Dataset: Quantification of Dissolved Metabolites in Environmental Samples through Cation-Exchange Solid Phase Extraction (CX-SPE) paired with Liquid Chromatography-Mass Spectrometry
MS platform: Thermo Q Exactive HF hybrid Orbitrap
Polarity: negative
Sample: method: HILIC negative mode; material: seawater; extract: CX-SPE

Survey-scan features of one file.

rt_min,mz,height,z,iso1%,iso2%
10.50,199.074,9.6e4,-,-,-
10.50,200.058,9.3e4,-,-,-
10.50,176.046,9.2e4,-,-,-
10.50,135.030,9.1e4,-,-,-
10.50,149.035,8.5e4,-,-,-
10.50,172.051,8.5e4,-,-,-
10.50,167.053,8.3e4,-,-,-
10.50,224.094,8.3e4,-,-,-
10.50,207.089,8.2e4,-,-,-
10.50,237.090,8.1e4,-,-,-
10.50,101.035,7.8e4,-,-,-
10.50,190.062,7.8e4,-,-,-
10.50,143.035,7.6e4,-,-,-
10.50,168.078,7.5e4,-,-,-
10.50,117.045,7.5e4,-,-,-
10.50,181.072,7.2e4,-,-,-
10.50,242.105,7.2e4,-,-,-
10.50,226.074,7.1e4,-,-,-
10.50,158.035,7.1e4,-,-,-
10.50,112.014,7.1e4,-,-,-
10.50,155.036,6.9e4,-,-,-
10.50,246.100,6.5e4,-,-,-
10.50,182.047,6.4e4,-,-,-
10.50,123.030,6.3e4,-,-,-
10.50,199.062,6.2e4,-,-,-
10.50,84.027,6.0e4,-,-,-
10.50,229.073,6.0e4,-,-,-
10.50,174.041,5.1e4,-,-,-
10.50,146.046,5.0e4,-,-,-
10.50,84.044,4.8e4,-,-,-
10.50,254.105,4.6e4,-,-,-
10.50,253.085,4.6e4,-,-,-
10.50,227.322,4.5e4,-,-,-
10.50,63.991,4.3e4,-,-,-
10.50,195.067,4.1e4,-,-,-
10.50,126.904,3.7e4,-,-,-
10.52,98.024,3.4e5,-,-,-
10.52,144.056,2.7e5,-,-,-
10.52,97.040,2.7e5,-,-,-
10.52,114.019,2.6e5,-,-,-
10.52,111.019,2.5e5,-,-,-
10.52,152.046,2.2e5,-,-,-
10.52,113.035,2.1e5,-,-,-
10.52,201.078,1.9e5,-,-,-
10.52,156.996,1.9e5,-,-,-
10.52,164.046,1.7e5,-,-,-
10.52,94.029,1.7e5,-,-,-
10.52,190.073,1.7e5,-,-,-
10.52,191.094,1.7e5,-,-,-
10.52,128.035,1.6e5,-,-,-
10.52,135.056,1.6e5,-,-,-
10.52,140.046,1.6e5,-,-,-
10.52,94.040,1.5e5,-,-,-
10.52,151.062,1.5e5,-,-,-
10.52,138.030,1.5e5,-,-,-
10.52,165.078,1.4e5,-,-,-
10.52,193.073,1.4e5,-,-,-
10.52,126.030,1.4e5,-,-,-
10.52,87.019,1.4e5,-,-,-
10.52,100.039,1.3e5,-,-,-
10.52,155.046,1.3e5,-,-,-
10.52,204.089,1.3e5,-,-,-
10.52,205.073,1.2e5,-,-,-
10.52,141.030,1.1e5,-,-,-
10.52,210.079,1.1e5,-,-,-
10.52,151.051,1.1e5,-,-,-
10.52,95.060,1.0e5,-,-,-
10.52,89.014,1.0e5,-,-,-
10.52,243.100,9.8e4,-,-,-
10.52,98.035,9.8e4,-,-,-
10.52,99.055,9.5e4,-,-,-
10.52,232.084,9.3e4,-,-,-
10.52,180.078,8.8e4,-,-,-
10.52,112.040,8.8e4,-,-,-
10.52,346.873,8.8e4,-,-,-
10.52,112.998,8.6e4,-,-,-
10.52,177.041,8.6e4,-,-,-
10.52,115.050,8.4e4,-,-,-
10.52,269.116,7.6e4,-,-,-
10.52,218.105,7.4e4,-,-,-
10.52,162.030,7.4e4,-,-,-
10.52,116.034,7.3e4,-,-,-
10.52,229.085,6.8e4,-,-,-
10.52,203.057,6.4e4,-,-,-
10.52,124.001,6.3e4,-,-,-
10.52,223.074,6.2e4,-,-,-
10.52,215.069,6.1e4,-,-,-
10.52,139.014,6.0e4,-,-,-
10.52,207.051,5.3e4,-,-,-
10.52,119.035,4.9e4,-,-,-
10.52,115.029,4.7e4,-,-,-
10.52,115.014,4.6e4,-,-,-
10.52,282.112,4.2e4,-,-,-
10.53,134.972,8.3e4,-,-,-
10.55,165.040,9.5e4,-,-,-
10.56,94.997,5.8e4,-,-,-
10.58,61.027,6.0e4,-,-,-
10.58,164.057,4.4e4,-,-,-
10.58,79.029,4.3e4,-,-,-
10.60,155.046,1.7e5,-,-,-
10.60,153.030,1.5e5,-,-,-
10.60,87.008,1.4e5,-,-,-
10.60,100.003,1.2e5,-,-,-
10.60,180.041,7.2e4,-,-,-
10.60,112.003,7.1e4,-,-,-
10.60,126.019,6.6e4,-,-,-
10.60,93.045,4.8e4,-,-,-
10.61,125.899,8.0e4,-,-,-
10.66,155.059,1.4e5,-,-,-
10.66,312.012,1.3e5,-,-,-
10.67,268.902,4.0e4,-,-,-
10.71,61.018,6.3e4,-,-,-
10.71,348.870,6.2e4,-,-,-
10.71,227.322,4.8e4,-,-,-
10.72,174.078,5.8e4,-,-,-
10.72,212.016,5.5e4,-,-,-
10.72,241.085,4.0e4,-,-,-
10.74,135.044,5.3e4,-,-,-
10.75,125.899,7.7e4,-,-,-
10.75,179.035,4.7e4,-,-,-
10.77,311.902,3.8e4,-,-,-
10.83,131.046,7.6e4,-,-,-
10.85,88.039,1.0e5,-,-,-
10.85,101.980,3.7e4,-,-,-
10.87,66.009,3.2e5,-,-,-
10.87,143.034,1.2e5,-,-,-
10.87,113.035,1.1e5,-,-,-
10.87,94.004,8.8e4,-,-,-
10.87,99.044,5.3e4,-,-,-
10.87,152.035,4.6e4,-,-,-
10.87,155.036,4.6e4,-,-,-
10.87,219.088,4.6e4,-,-,-
10.87,242.105,4.5e4,-,-,-
10.87,148.062,4.1e4,-,-,-
10.90,115.029,4.6e4,-,-,-
10.90,241.085,4.4e4,-,-,-
10.93,114.935,1.4e5,-,-,-
10.93,212.018,5.4e4,-,-,-
10.95,77.969,2.6e5,-,-,-
10.95,138.019,1.6e5,-,-,-
10.95,141.001,1.1e5,-,-,-
10.95,145.061,6.6e4,-,-,-
10.95,94.962,5.9e4,-,-,-
10.98,113.023,4.0e4,-,-,-
10.99,61.027,6.0e4,-,-,-
10.99,79.029,4.8e4,-,-,-
10.99,76.003,4.6e4,-,-,-
10.99,115.014,4.3e4,-,-,-
10.99,127.039,4.1e4,-,-,-
11.01,227.326,4.7e4,-,-,-
11.01,207.992,4.3e4,-,-,-
11.03,114.004,7.3e4,-,-,-
11.04,61.996,2.9e5,-,-,-
11.04,125.899,8.7e4,-,-,-
11.04,229.018,8.2e4,-,-,-
11.06,234.922,1.1e5,-,-,-
11.07,137.940,1.5e5,-,-,-
11.07,227.322,4.3e4,-,-,-
11.09,61.001,3.3e5,-,-,-
11.09,90.009,1.7e5,-,-,-
11.09,156.944,1.6e5,-,-,-
11.09,133.040,1.1e5,-,-,-
11.09,210.079,1.1e5,-,-,-
11.09,142.040,7.5e4,-,-,-
11.09,117.045,5.4e4,-,-,-
11.09,76.987,5.4e4,-,-,-
11.09,188.094,4.7e4,-,-,-
11.09,224.094,4.1e4,-,-,-
11.09,173.035,3.9e4,-,-,-
11.09,200.986,3.9e4,-,-,-
11.09,182.047,3.9e4,-,-,-
11.11,227.105,4.8e4,-,-,-
11.11,131.045,4.4e4,-,-,-
11.11,155.036,3.9e4,-,-,-
11.12,61.017,1.3e5,-,-,-
11.16,155.946,2.4e5,1,16,-
11.16,258.922,4.0e4,-,-,-
11.17,132.020,5.4e4,-,-,-
11.17,190.991,4.5e4,-,-,-
11.19,66.009,3.3e5,-,-,-
11.19,111.055,2.4e5,-,-,-
11.19,108.019,2.3e5,-,-,-
11.19,65.997,2.2e5,-,-,-
11.19,194.906,1.3e5,-,-,-
11.19,292.892,1.2e5,-,-,-
11.19,69.008,1.0e5,-,-,-
11.19,204.089,8.8e4,-,-,-
11.19,84.027,7.2e4,-,-,-
11.19,76.003,6.9e4,-,-,-
11.19,135.030,6.6e4,-,-,-
11.19,94.040,5.8e4,-,-,-
11.19,219.089,4.8e4,-,-,-
11.19,199.074,4.4e4,-,-,-
11.19,232.084,4.4e4,-,-,-
11.19,135.019,4.2e4,-,-,-
11.19,135.038,3.9e4,-,-,-
11.19,201.089,3.9e4,-,-,-
11.22,136.936,7.2e4,-,-,-
11.24,310.903,1.6e5,1,27,-
11.24,313.932,7.9e4,-,-,-
